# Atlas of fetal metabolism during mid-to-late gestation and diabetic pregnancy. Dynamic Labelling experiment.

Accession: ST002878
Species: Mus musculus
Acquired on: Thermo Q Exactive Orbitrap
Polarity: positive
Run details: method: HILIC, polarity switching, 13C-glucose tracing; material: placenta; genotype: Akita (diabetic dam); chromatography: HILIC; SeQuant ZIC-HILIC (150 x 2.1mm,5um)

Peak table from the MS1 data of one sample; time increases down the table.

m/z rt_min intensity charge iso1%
278.9403 16.75 2.3e3 - -
354.2091 16.81 3.2e3 - -
242.9065 16.81 3.0e3 - -
142.0052 16.81 2.9e3 - -
202.1068 16.81 2.7e3 - -
244.9445 16.81 2.6e3 - -
274.9307 16.81 2.5e3 - -
251.1997 16.87 2.4e3 - -
460.8213 16.92 6.9e3 - -
112.1082 16.92 6.3e3 - -
544.8042 16.92 3.4e3 - -
186.1486 16.92 2.5e3 - -
174.1120 16.92 2.5e3 - -
438.8396 16.97 2.0e4 - -
357.9252 16.97 2.8e3 - -
158.0961 16.97 2.6e3 - -
377.9325 17.03 2.6e3 - -
215.1020 17.08 3.4e3 - -
434.8682 17.08 2.5e3 - -
240.9175 17.08 2.3e3 - -
187.1072 17.14 3.2e3 - -
130.0649 17.14 2.9e3 - -
298.9218 17.14 2.8e3 - -
98.9843 17.14 2.7e3 - -
332.1840 17.19 3.7e3 - -
137.0594 17.19 3.7e3 - -
676.7972 17.19 3.1e3 - -
691.7911 17.19 3.0e3 - -
376.9363 17.19 2.9e3 - -
264.1583 17.19 2.8e3 - -
112.1082 17.25 6.1e3 - -
147.1681 17.25 2.7e3 - -
212.0602 17.30 3.0e3 - -
181.9383 17.30 3.0e3 - -
254.0627 17.30 2.8e3 - -
160.9010 17.30 2.5e3 - -
143.0699 17.36 3.3e3 - -
388.2523 17.36 3.0e3 - -
152.1066 17.36 2.8e3 - -
166.0859 17.36 2.8e3 - -
271.2256 17.41 3.6e3 - -
85.0652 17.41 3.4e3 - -
663.9650 17.41 3.2e3 - -
96.0891 17.41 2.9e3 - -
151.0751 17.47 3.2e3 - -
134.0710 17.47 3.0e3 - -
200.1277 17.52 3.5e3 - -
115.0866 17.52 3.2e3 - -
454.8130 17.52 3.2e3 - -
268.1031 17.52 3.2e3 - -
200.9501 17.52 2.9e3 - -
452.8789 17.58 2.4e4 - -
209.0594 17.58 4.0e3 - -
199.0959 17.58 3.0e3 - -
206.0664 17.58 2.8e3 - -
213.1477 17.63 2.7e3 - -
620.7898 17.69 4.1e3 - -
418.8912 17.69 3.4e3 - -
155.0811 17.69 3.0e3 - -
212.1041 17.74 2.9e4 - -
168.1015 17.74 3.8e3 - -
140.0815 17.74 3.3e3 - -
379.8986 17.80 4.8e3 - -
120.0555 17.80 4.3e3 - -
112.1089 17.85 5.5e3 - -
200.9501 17.85 3.3e3 - -
151.0862 17.90 4.0e3 - -
141.1019 17.90 3.3e3 - -
555.8127 17.90 3.3e3 - -
255.2308 17.90 3.1e3 - -
298.9217 17.90 3.1e3 - -
136.1118 17.90 3.0e3 - -
391.9590 18.01 4.4e3 - -
652.8388 18.01 4.4e3 - -
113.0961 18.01 4.3e3 - -
478.8743 18.01 3.9e3 - -
136.1046 18.01 3.8e3 - -
209.1534 18.01 3.3e3 - -
167.1426 18.01 3.2e3 - -
137.0762 18.07 5.9e3 - -
138.0679 18.12 5.8e3 - -
468.8524 18.12 3.8e3 - -
133.0857 18.12 3.8e3 - -
140.1067 18.12 3.5e3 - -
102.1279 18.12 3.3e3 - -
300.8839 18.12 3.2e3 - -
165.1269 18.12 2.9e3 - -
137.0652 18.18 6.8e3 - -
674.7583 18.18 3.1e3 - -
166.1071 18.23 6.2e3 - -
162.0757 18.23 3.1e3 - -
516.8580 18.23 2.8e3 - -
463.1448 18.28 3.6e3 - -
455.9088 18.28 3.3e3 - -
322.9210 18.28 2.5e3 - -
375.9359 18.34 2.2e4 - -
154.1222 18.34 4.2e3 - -
274.9307 18.34 3.9e3 - -
472.8653 18.34 3.4e3 - -
258.9661 18.34 3.1e3 - -
179.1062 18.34 3.1e3 - -
200.1277 18.34 3.1e3 - -
173.0165 18.34 3.0e3 - -
123.0916 18.39 2.7e3 - -
354.2088 18.45 3.3e3 - -
271.2257 18.45 3.1e3 - -
212.1637 18.45 2.9e3 - -
658.7863 18.50 5.3e3 - -
439.8391 18.50 5.2e3 - -
148.0601 18.50 3.8e3 - -
110.1046 18.50 3.5e3 - -
353.9327 18.50 3.5e3 - -
191.1636 18.50 3.1e3 - -
85.0651 18.50 2.9e3 - -
253.1787 18.50 2.6e3 - -
215.0156 18.56 3.7e3 - -
314.1781 18.56 3.6e3 - -
663.9650 18.56 3.4e3 - -
124.0967 18.56 3.0e3 - -
101.0792 18.56 2.9e3 - -
317.9330 18.61 5.4e3 - -
532.8314 18.61 2.8e3 - -
280.9825 18.67 9.4e3 - -
517.8621 18.67 3.3e3 - -
194.1364 18.67 2.8e3 - -
244.9444 18.72 4.0e3 - -
347.9646 18.72 3.7e3 - -
151.0750 18.72 3.6e3 - -
108.0445 18.72 3.6e3 - -
136.0213 18.83 5.2e4 - -
220.1814 18.83 8.0e3 - -
199.0000 18.83 5.4e3 - -
388.2524 18.83 3.8e3 - -
133.0969 18.83 2.9e3 - -
332.1839 18.88 3.6e3 - -
316.9115 18.88 2.9e3 - -
155.0811 18.94 4.3e3 - -
418.8915 18.94 3.1e3 - -
620.7899 18.99 3.6e3 - -
166.0859 18.99 3.6e3 - -
357.9253 18.99 3.6e3 - -
168.1015 18.99 2.9e3 - -
676.7968 19.05 4.2e3 - -
171.1200 19.05 3.4e3 - -
149.1321 19.05 3.0e3 - -
112.0757 19.10 8.9e3 - -
335.9435 19.10 7.9e3 - -
377.9324 19.10 4.0e3 - -
176.0914 19.10 3.9e3 - -
240.1699 19.10 3.8e3 - -
262.1428 19.10 3.6e3 - -
136.1118 19.10 3.3e3 - -
376.8988 19.15 6.8e3 - -
445.1181 19.15 5.6e3 - -
130.0649 19.15 3.1e3 - -
275.9772 19.15 2.9e3 - -
298.9586 19.15 2.9e3 - -
410.0160 19.15 2.8e3 - -
209.0594 19.21 4.5e3 - -
188.1279 19.21 4.5e3 - -
162.0757 19.21 4.2e3 - -
298.9220 19.21 3.3e3 - -
296.0506 19.21 3.1e3 - -
124.0967 19.26 3.5e3 - -
179.1062 19.26 3.1e3 - -
249.1844 19.26 2.7e3 - -
180.1014 19.32 3.9e3 - -
774.7740 19.32 3.0e3 - -
444.8449 19.37 3.9e3 - -
110.1046 19.37 3.8e3 - -
199.0958 19.37 3.4e3 - -
454.8134 19.37 3.3e3 - -
434.8680 19.37 2.8e3 - -
268.1030 19.43 4.2e3 - -
252.0243 19.43 4.2e3 - -
227.2000 19.43 3.2e3 - -
555.8134 19.43 3.0e3 - -
207.1740 19.43 2.6e3 - -
477.8709 19.54 3.5e3 - -
376.9366 19.54 3.2e3 - -
169.0967 19.54 2.8e3 - -
198.0005 19.59 9.0e4 - -
212.0744 19.59 5.2e3 - -
209.1534 19.59 4.3e3 - -
140.0815 19.59 3.8e3 - -
101.0792 19.59 2.6e3 - -
85.0651 19.64 3.5e3 - -
212.1638 19.64 2.9e3 - -
612.8161 19.70 5.7e3 - -
594.8055 19.70 3.8e3 - -
167.1426 19.70 3.4e3 - -
154.1222 19.70 3.2e3 - -
810.7389 19.75 7.2e3 - -
356.8905 19.75 4.3e3 - -
238.1792 19.75 3.0e3 - -
96.0891 19.75 2.7e3 - -
145.0968 19.86 3.0e3 - -
201.1117 19.86 2.8e3 - -
112.0757 19.92 9.2e3 - -
234.0887 19.92 4.0e3 - -
314.1781 19.92 3.9e3 - -
143.0699 19.92 3.8e3 - -
212.1111 19.97 8.2e3 - -
133.0857 19.97 3.0e3 - -
161.0497 20.02 5.6e3 - -
352.9362 20.02 5.4e3 - -
112.1162 20.02 4.8e3 - -
168.1015 20.02 3.2e3 - -
400.8819 20.08 9.5e3 - -
87.0444 20.08 3.9e3 - -
170.0807 20.13 3.8e3 - -
300.8840 20.13 3.2e3 - -
221.0163 20.19 1.4e4 - -
186.1122 20.19 3.4e3 - -
477.8709 20.19 3.3e3 - -
634.8287 20.24 4.3e3 - -
103.0867 20.24 3.4e3 - -
394.8886 20.30 6.2e3 - -
538.8374 20.30 5.3e3 - -
213.1841 20.30 4.2e3 - -
517.8625 20.30 4.1e3 - -
194.1364 20.30 3.7e3 - -
663.9647 20.30 3.7e3 - -
374.9020 20.35 7.5e4 - -
160.1328 20.35 1.7e4 - -
212.0615 20.35 4.4e3 - -
184.0727 20.35 4.1e3 - -
418.8914 20.35 4.0e3 - -
129.1272 20.35 3.9e3 - -
299.2569 20.35 3.6e3 - -
299.9556 20.35 3.5e3 - -
674.7588 20.35 3.4e3 - -
410.0163 20.35 3.4e3 - -
454.8545 20.40 6.0e3 - -
244.9445 20.40 3.9e3 - -
393.9045 20.40 3.6e3 - -
234.9669 20.46 8.8e3 - -
416.8704 20.46 7.7e3 - -
136.1046 20.52 3.9e3 - -
377.9325 20.52 3.7e3 - -
255.2307 20.52 3.5e3 - -
620.7904 20.52 3.4e3 - -
472.8653 20.57 3.9e3 - -
332.1840 20.57 3.9e3 - -
271.2256 20.57 3.7e3 - -
175.9973 20.57 3.4e3 - -
260.9423 20.63 5.0e3 - -
132.1017 20.63 4.9e3 - -
215.1020 20.68 5.9e3 - -
173.1362 20.68 4.7e3 - -
139.0863 20.68 4.4e3 - -
138.0910 20.68 4.1e3 - -
203.0521 20.68 2.6e3 - -
297.9591 20.73 2.5e4 - -
275.9426 20.73 7.7e3 - -
207.1739 20.73 3.2e3 - -
133.0856 20.73 3.0e3 - -
391.9590 20.73 2.9e3 - -
257.9668 20.79 3.4e4 - -
378.8991 20.79 2.4e4 - -
256.9828 20.79 2.3e4 - -
169.1332 20.79 4.8e3 - -
314.1779 20.79 3.8e3 - -
174.1120 20.79 3.5e3 - -
101.0792 20.79 3.2e3 - -
212.0808 20.84 1.6e4 - -
354.9170 20.84 5.4e3 - -
113.0961 20.84 4.9e3 - -
360.9012 20.84 4.2e3 - -
149.0957 20.84 4.2e3 - -
676.7971 20.84 4.1e3 - -
151.0862 20.84 3.8e3 - -
241.0062 20.84 3.3e3 - -
241.2156 20.84 3.3e3 - -
212.0838 20.90 4.2e4 - -
312.9433 20.90 8.5e3 - -
346.9807 20.90 8.3e3 - -
131.0812 20.90 4.2e3 - -
258.9661 20.90 3.8e3 - -
354.2089 20.90 3.6e3 - -
95.0398 20.90 3.4e3 - -
150.0911 20.90 3.1e3 - -
223.9796 20.95 4.8e3 - -
112.1162 20.95 3.5e3 - -
150.1121 21.01 6.1e3 - -
163.0385 21.01 5.0e3 - -
468.8526 21.01 4.2e3 - -
449.8994 21.01 4.0e3 - -
253.1787 21.01 3.7e3 - -
85.0764 21.01 3.5e3 - -
453.8699 21.06 1.5e4 - -
153.1270 21.06 1.1e4 - -
147.0800 21.06 1.0e4 - -
308.0899 21.06 6.1e3 - -
344.2264 21.06 4.3e3 - -
347.9647 21.06 4.1e3 - -
555.8124 21.06 3.7e3 - -
140.1067 21.06 3.6e3 - -
298.9586 21.06 3.4e3 - -
255.2307 21.06 3.3e3 - -
298.9217 21.06 2.7e3 - -
197.0165 21.12 7.0e4 - -
274.9431 21.12 6.6e4 - -
212.1028 21.12 4.1e4 - -
315.0786 21.12 1.7e4 - -
112.0757 21.12 1.1e4 - -
212.1112 21.12 8.5e3 - -
438.8826 21.12 8.4e3 - -
234.0885 21.12 4.8e3 - -
153.1019 21.12 4.8e3 - -
141.1019 21.12 4.7e3 - -
171.1200 21.12 4.4e3 - -
256.2625 21.12 4.2e3 - -
85.0651 21.12 3.9e3 - -
202.0679 21.12 3.8e3 - -
115.0866 21.12 3.6e3 - -
213.1228 21.12 3.5e3 - -
120.1018 21.17 6.0e4 1 7
274.9931 21.17 2.1e4 - -
143.1063 21.17 1.1e4 - -
122.0027 21.17 9.2e3 - -
278.9403 21.17 5.4e3 - -
294.9173 21.17 4.7e3 - -
290.9170 21.17 4.3e3 - -
187.1072 21.17 3.8e3 - -
463.1449 21.17 3.7e3 - -
532.8317 21.17 3.6e3 - -
373.9439 21.17 3.5e3 - -
517.8620 21.17 3.3e3 - -
572.8248 21.22 9.4e3 - -
198.9958 21.22 5.1e3 - -
276.9066 21.22 3.9e3 - -
180.0023 21.28 1.4e4 - -
545.9966 21.28 8.1e3 - -
156.9740 21.28 7.6e3 - -
234.9508 21.28 7.4e3 - -
143.0812 21.28 6.3e3 - -
312.8987 21.28 6.1e3 - -
87.0444 21.28 4.9e3 - -
275.9225 21.28 4.8e3 - -
353.9326 21.28 4.6e3 - -
367.9100 21.28 4.0e3 - -
162.0545 21.28 3.4e3 - -
195.9822 21.28 3.3e3 - -
311.9438 21.33 5.3e4 - -
352.9200 21.33 5.0e4 - -
351.9361 21.33 3.9e4 - -
293.9332 21.33 2.0e4 - -
172.0963 21.33 1.1e4 - -
423.1812 21.33 9.9e3 - -
277.9565 21.33 9.5e3 - -
294.9300 21.33 7.6e3 - -
329.9540 21.33 6.5e3 - -
235.9638 21.33 6.1e3 - -
162.0757 21.33 5.0e3 - -
450.0087 21.33 4.6e3 - -
214.0983 21.38 5.6e4 - -
155.9899 21.38 3.4e4 - -
556.8520 21.38 6.8e3 - -
124.0967 21.38 5.3e3 - -
254.0627 21.38 5.1e3 - -
394.8752 21.38 4.9e3 - -
274.9308 21.38 4.1e3 - -
332.1841 21.38 3.9e3 - -
516.8572 21.38 3.6e3 - -
410.0165 21.38 3.4e3 - -
390.8758 21.44 1.3e4 - -
318.9378 21.44 1.3e4 - -
334.9095 21.44 1.2e4 - -
199.9799 21.44 1.2e4 - -
212.1115 21.44 9.5e3 - -
431.8893 21.44 7.3e3 - -
138.0546 21.44 7.1e3 - -
144.0652 21.44 6.6e3 - -
454.8698 21.44 5.6e3 - -
105.0700 21.44 4.2e3 - -
140.0815 21.44 3.9e3 - -
147.0761 21.44 3.5e3 - -
191.1636 21.44 3.1e3 - -
145.0185 21.49 6.5e4 - -
213.0938 21.49 3.2e4 - -
240.1415 21.49 2.1e4 - -
112.0757 21.49 1.1e4 - -
174.9845 21.49 1.1e4 - -
188.0241 21.49 1.0e4 - -
277.0939 21.49 9.7e3 - -
199.9968 21.49 6.3e3 - -
334.9596 21.49 6.0e3 - -
313.9821 21.49 4.9e3 - -
471.8813 21.49 4.9e3 - -
225.1227 21.49 4.7e3 - -
215.0157 21.49 4.5e3 - -
198.0159 21.49 4.2e3 - -
155.0811 21.49 3.9e3 - -
138.9631 21.49 3.6e3 - -
455.9089 21.49 3.6e3 - -
174.0005 21.55 9.0e4 - -
338.9067 21.55 1.4e4 - -
156.9865 21.55 1.3e4 - -
156.0023 21.55 6.6e3 - -
